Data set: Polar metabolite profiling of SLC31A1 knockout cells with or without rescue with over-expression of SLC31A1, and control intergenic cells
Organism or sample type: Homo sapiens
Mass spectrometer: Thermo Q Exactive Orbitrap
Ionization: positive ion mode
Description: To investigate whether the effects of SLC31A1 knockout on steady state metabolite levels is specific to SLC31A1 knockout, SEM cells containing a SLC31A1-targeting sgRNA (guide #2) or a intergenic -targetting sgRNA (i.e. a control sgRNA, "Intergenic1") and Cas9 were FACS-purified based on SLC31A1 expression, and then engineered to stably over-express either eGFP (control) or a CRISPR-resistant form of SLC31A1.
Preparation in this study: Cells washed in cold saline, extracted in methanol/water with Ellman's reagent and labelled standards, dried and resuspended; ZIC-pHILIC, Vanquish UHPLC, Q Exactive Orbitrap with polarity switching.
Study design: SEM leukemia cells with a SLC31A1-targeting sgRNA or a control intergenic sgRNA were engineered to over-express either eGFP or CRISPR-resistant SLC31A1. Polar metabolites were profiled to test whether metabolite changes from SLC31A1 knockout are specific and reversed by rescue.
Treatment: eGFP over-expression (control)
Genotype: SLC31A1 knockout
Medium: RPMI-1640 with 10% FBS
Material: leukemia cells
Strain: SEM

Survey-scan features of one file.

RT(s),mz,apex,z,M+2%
375,190.180,1.9e5,-,-
376,366.300,2.0e5,-,-
376,241.119,1.9e5,-,-
376,153.057,1.8e5,-,-
378,203.103,1.6e6,1,21
378,244.191,5.5e5,-,-
378,164.082,3.6e5,-,-
378,230.139,3.0e5,-,-
378,159.083,2.9e5,-,-
378,125.107,2.8e5,-,-
378,247.108,2.5e5,-,-
378,336.326,2.4e5,-,-
378,170.060,2.2e5,-,-
378,159.082,1.9e5,-,-
379,239.139,2.8e6,1,-
379,145.072,2.3e6,-,-
379,164.092,2.1e6,-,-
379,137.082,1.9e6,-,-
379,146.060,1.1e6,1,-
379,126.066,8.7e5,-,-
379,159.091,7.2e5,-,-
379,183.076,7.2e5,-,-
379,309.065,7.0e5,-,-
379,182.092,6.3e5,-,-
379,178.123,6.3e5,-,-
379,175.098,6.0e5,-,-
379,102.066,5.8e5,-,-
379,114.066,5.1e5,-,-
379,150.065,5.0e5,-,-
379,150.052,4.8e5,-,-
379,139.086,3.8e5,-,-
379,169.076,3.8e5,-,-
379,171.149,3.3e5,-,-
379,313.176,3.3e5,-,-
379,184.108,3.2e5,-,-
379,209.103,3.1e5,-,-
379,563.027,3.1e5,-,-
379,197.103,3.0e5,-,-
379,166.053,3.0e5,-,-
379,116.045,2.9e5,-,-
379,189.113,2.9e5,-,-
379,141.077,2.9e5,-,-
379,130.065,2.4e5,-,-
379,138.054,2.4e5,-,-
379,260.124,2.4e5,-,-
379,225.123,2.3e5,-,-
379,174.149,2.3e5,-,-
379,183.088,2.3e5,-,-
379,172.067,2.2e5,-,-
379,113.082,2.2e5,-,-
379,73.040,2.2e5,-,-
379,134.071,2.2e5,-,-
379,150.034,2.1e5,-,-
379,245.114,2.1e5,-,-
379,158.092,2.0e5,-,-
379,163.082,1.9e5,-,-
379,809.589,1.9e5,-,-
379,175.148,1.8e5,-,-
379,153.102,1.8e5,-,-
381,157.072,8.3e5,-,-
381,282.120,8.0e5,-,-
381,107.065,7.3e5,-,-
381,144.081,6.7e5,-,-
381,215.139,4.8e5,-,-
381,151.058,4.8e5,-,-
381,218.103,4.3e5,-,-
381,132.081,3.6e5,-,-
381,87.026,3.4e5,-,-
381,193.133,2.8e5,-,-
381,173.136,2.6e5,-,-
381,368.316,2.3e5,-,-
381,186.149,2.2e5,-,-
381,205.087,1.9e5,-,-
381,270.119,1.9e5,-,-
381,148.043,1.8e5,-,-
381,240.089,1.7e5,-,-
383,185.064,2.5e6,-,-
383,140.044,8.6e5,-,-
383,118.065,8.5e5,-,-
383,155.075,5.9e5,-,-
383,172.072,5.8e5,-,-
383,289.136,3.8e5,-,-
383,158.076,2.9e5,-,-
383,142.123,2.8e5,-,-
383,158.084,2.6e5,-,-
383,100.050,2.4e5,-,-
383,201.038,2.1e5,-,-
383,175.086,1.8e5,-,-
384,156.079,3.6e5,-,-
384,199.105,2.9e5,-,-
384,157.170,2.0e5,-,-
386,203.081,5.7e5,-,-
386,156.065,4.7e5,-,-
386,150.053,4.2e5,-,-
386,150.066,2.8e5,-,-
386,156.081,2.2e5,-,-
386,111.059,2.2e5,-,-
386,216.196,2.1e5,-,-
387,136.062,2.3e6,-,-
387,228.098,9.9e5,-,-
387,311.118,9.1e5,-,-
387,137.045,8.6e5,-,-
387,150.052,4.4e5,-,-
387,222.097,3.5e5,-,-
387,858.898,2.3e5,-,-
387,157.078,1.9e5,-,-
389,139.073,2.2e5,-,-
390,143.081,1.2e6,-,-
390,218.175,6.7e5,-,-
390,212.164,3.7e5,-,-
390,415.211,1.8e5,-,-
390,306.181,1.7e5,-,-
392,150.112,1.1e6,-,-
392,170.117,9.7e5,-,-
392,72.044,9.6e5,-,-
392,230.102,3.6e5,-,-
392,137.071,2.0e5,-,-
394,85.065,3.4e5,-,-
394,141.060,2.8e5,-,-
394,159.071,2.7e5,-,-
394,124.059,2.0e5,-,-
395,155.081,6.4e5,-,-
395,160.073,3.2e5,-,-
397,159.083,3.0e5,-,-
397,142.063,2.3e5,-,-
397,141.072,2.2e5,-,-
397,103.058,2.0e5,-,-
398,186.160,1.3e6,-,-
398,182.067,6.2e5,-,-
398,95.060,5.2e5,-,-
398,195.088,3.4e5,-,-
398,254.102,3.1e5,-,-
398,263.050,2.6e5,-,-
398,264.129,2.1e5,-,-
398,217.191,1.9e5,-,-
400,204.134,5.2e5,-,-
400,141.060,2.3e5,-,-
400,237.054,1.9e5,-,-
402,102.091,3.7e5,-,-
405,176.128,3.1e5,-,-
405,158.081,2.2e5,-,-
405,286.105,1.8e5,-,-
406,158.154,2.2e6,1,-
406,160.017,8.9e5,-,-
406,185.092,4.2e5,-,-
406,185.201,2.6e5,-,-
406,242.223,1.8e5,-,-
408,205.104,1.2e6,-,-
408,128.953,2.8e5,-,-
408,456.917,2.7e5,-,-
410,440.943,1.3e6,1,-
410,152.057,1.2e6,-,-
410,243.060,6.7e5,-,-
410,168.077,6.4e5,-,-
410,166.123,4.3e5,-,-
410,284.197,4.2e5,-,-
410,174.039,2.7e5,-,-
410,200.997,1.7e5,-,-
411,165.051,2.5e6,-,-
411,229.155,6.1e5,-,-
411,181.028,5.6e5,-,-
411,177.088,4.2e5,-,-
411,132.095,4.1e5,-,-
411,199.001,3.8e5,-,-
411,167.048,3.3e5,-,-
411,286.661,3.0e5,-,-
411,89.107,2.6e5,-,-
411,250.178,2.6e5,-,-
411,431.384,2.4e5,-,-
411,82.053,2.0e5,-,-
411,217.155,1.9e5,-,-
411,273.254,1.8e5,-,-
413,198.087,1.4e6,1,-
413,335.106,6.9e5,1,-
413,601.335,6.7e5,1,-
413,257.097,4.7e5,-,-
413,101.107,3.1e5,-,-
413,117.066,3.1e5,-,-
414,206.077,4.3e5,-,-
414,184.060,4.2e5,-,-
414,166.072,3.8e5,-,-
414,214.118,2.4e5,-,-
414,147.168,2.1e5,-,-
416,204.044,2.1e6,1,-
416,164.092,1.5e6,-,-
416,203.103,1.3e6,1,-
416,261.121,7.8e5,-,-
416,257.053,7.3e5,-,-
416,227.102,7.1e5,-,-
416,413.142,4.0e5,-,-
416,105.074,3.2e5,-,-
416,186.087,2.5e5,-,-
416,207.047,2.5e5,-,-
416,280.139,2.2e5,-,-
418,201.087,1.5e6,-,-
418,653.104,1.3e6,1,-
418,253.129,1.2e6,-,-
418,374.023,1.1e6,-,-
418,371.192,1.1e6,-,-
418,458.125,1.1e6,-,-
